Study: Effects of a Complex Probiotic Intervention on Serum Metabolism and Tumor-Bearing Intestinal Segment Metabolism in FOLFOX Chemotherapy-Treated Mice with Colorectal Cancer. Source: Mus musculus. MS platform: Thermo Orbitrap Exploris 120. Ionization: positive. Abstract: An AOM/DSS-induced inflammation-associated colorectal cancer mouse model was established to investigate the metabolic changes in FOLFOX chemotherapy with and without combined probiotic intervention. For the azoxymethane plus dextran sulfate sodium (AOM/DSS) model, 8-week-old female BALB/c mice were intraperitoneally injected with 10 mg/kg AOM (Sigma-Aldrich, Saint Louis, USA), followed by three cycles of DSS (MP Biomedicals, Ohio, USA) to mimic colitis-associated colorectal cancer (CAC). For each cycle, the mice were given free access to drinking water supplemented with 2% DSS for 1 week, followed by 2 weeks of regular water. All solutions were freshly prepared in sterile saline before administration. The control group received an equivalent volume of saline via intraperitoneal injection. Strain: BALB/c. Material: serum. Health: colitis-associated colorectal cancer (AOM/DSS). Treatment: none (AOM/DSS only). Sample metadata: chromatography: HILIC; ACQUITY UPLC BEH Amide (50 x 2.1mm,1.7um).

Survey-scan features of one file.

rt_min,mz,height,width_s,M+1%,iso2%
2.88,770.567,1.9e5,3,51,-
2.88,949.605,1.9e5,3,67,-
2.88,781.562,1.9e5,3,-,-
2.88,130.050,1.9e5,7,-,-
2.88,1020.093,1.8e5,3,71,-
2.88,906.077,1.8e5,3,82,-
2.88,960.596,1.7e5,3,89,-
2.88,782.564,1.7e5,3,-,-
2.88,968.584,1.7e5,3,-,-
2.88,833.074,1.6e5,3,-,-
2.88,594.039,1.6e5,5,-,-
2.88,234.087,1.6e5,10,-,-
2.88,1146.101,1.5e5,3,-,-
2.88,1032.088,1.4e5,3,-,-
2.88,1039.078,1.4e5,3,-,-
2.88,895.579,1.4e5,3,-,-
2.88,223.006,1.3e5,7,-,-
2.88,183.113,1.3e5,12,-,-
2.88,246.022,1.2e5,7,-,-
2.88,938.420,1.1e5,3,-,-
2.88,112.050,1.1e5,11,-,-
2.88,189.018,1.0e5,6,-,-
2.88,188.176,9.1e4,18,-,-
2.89,143.118,2.8e6,3,7,-
2.89,84.081,5.0e5,17,-,-
2.89,249.098,3.2e5,5,-,-
2.89,190.082,3.0e5,4,-,-
2.89,895.083,2.8e5,3,-,-
2.89,957.590,2.6e5,3,84,40
2.89,88.039,1.6e5,4,-,-
2.89,144.066,1.6e5,17,-,-
2.89,145.097,1.6e5,6,-,-
2.89,896.751,1.3e5,3,130,-
2.89,1031.091,1.3e5,3,-,-
2.89,958.087,1.1e5,3,-,-
2.89,183.076,9.9e4,7,-,-
2.89,92.017,7.4e4,10,-,-
2.90,171.076,1.3e6,5,-,-
2.90,89.035,1.2e6,10,-,-
2.90,582.546,1.1e6,5,54,-
2.90,645.054,7.6e5,5,58,-
2.90,707.562,6.5e5,5,59,19
2.90,116.071,6.3e5,12,-,-
2.90,162.076,4.6e5,6,-,-
2.90,160.097,4.5e5,5,-,-
2.90,637.070,4.1e5,4,43,-
2.90,699.577,4.0e5,3,50,-
2.90,574.559,3.9e5,5,51,-
2.90,168.044,3.7e5,3,-,-
2.90,168.077,3.6e5,10,-,-
2.90,583.048,3.1e5,5,-,-
2.90,645.555,2.8e5,5,-,-
2.90,762.082,2.7e5,3,49,-
2.90,575.557,2.6e5,5,-,-
2.90,152.070,2.6e5,5,-,-
2.90,266.054,2.5e5,7,-,-
2.90,763.081,2.4e5,3,-,-
2.90,127.123,2.3e5,7,-,-
2.90,708.062,2.3e5,4,56,-
2.90,227.102,2.1e5,6,-,-
2.90,236.103,2.1e5,6,-,-
2.90,274.165,2.0e5,3,-,-
2.90,309.166,1.2e5,8,-,-
2.90,90.055,9.8e4,20,-,-
2.91,270.010,2.2e6,3,-,-
2.91,398.020,1.5e6,3,25,-
2.91,383.116,1.2e6,3,13,-
2.91,457.532,1.2e6,3,35,-
2.91,180.087,1.1e6,5,-,-
2.91,332.517,9.9e5,3,-,-
2.91,396.524,9.5e5,3,-,-
2.91,397.021,9.3e5,3,-,-
2.91,520.039,8.9e5,4,45,-
2.91,198.097,7.7e5,4,-,-
2.91,122.081,6.3e5,14,-,-
2.91,133.097,5.5e5,11,-,-
2.91,789.046,5.5e5,5,38,35
2.91,664.030,5.3e5,5,-,-
2.91,579.081,5.0e5,3,-,-
2.91,276.155,5.0e5,3,-,-
2.91,271.007,4.9e5,3,-,-
2.91,114.066,4.9e5,18,-,-
2.91,244.108,4.0e5,7,-,-
2.91,914.060,4.0e5,5,-,-
2.91,250.080,3.8e5,5,-,-
2.91,99.092,3.1e5,16,-,-
2.91,352.129,2.8e5,5,-,-
2.91,458.033,2.7e5,3,-,-
2.91,520.540,2.6e5,4,-,-
2.91,531.030,2.5e5,4,-,-
2.91,601.522,2.5e5,3,-,-
2.91,330.010,2.4e5,7,-,-
2.91,160.037,2.2e5,3,-,-
2.91,354.145,1.9e5,3,-,-
2.91,584.046,1.9e5,4,-,-
2.91,726.538,1.8e5,5,60,-
2.91,666.027,1.4e5,5,-,-
2.91,145.049,1.4e5,6,-,-
2.91,916.056,1.4e5,4,-,-
2.91,178.071,1.3e5,6,-,-
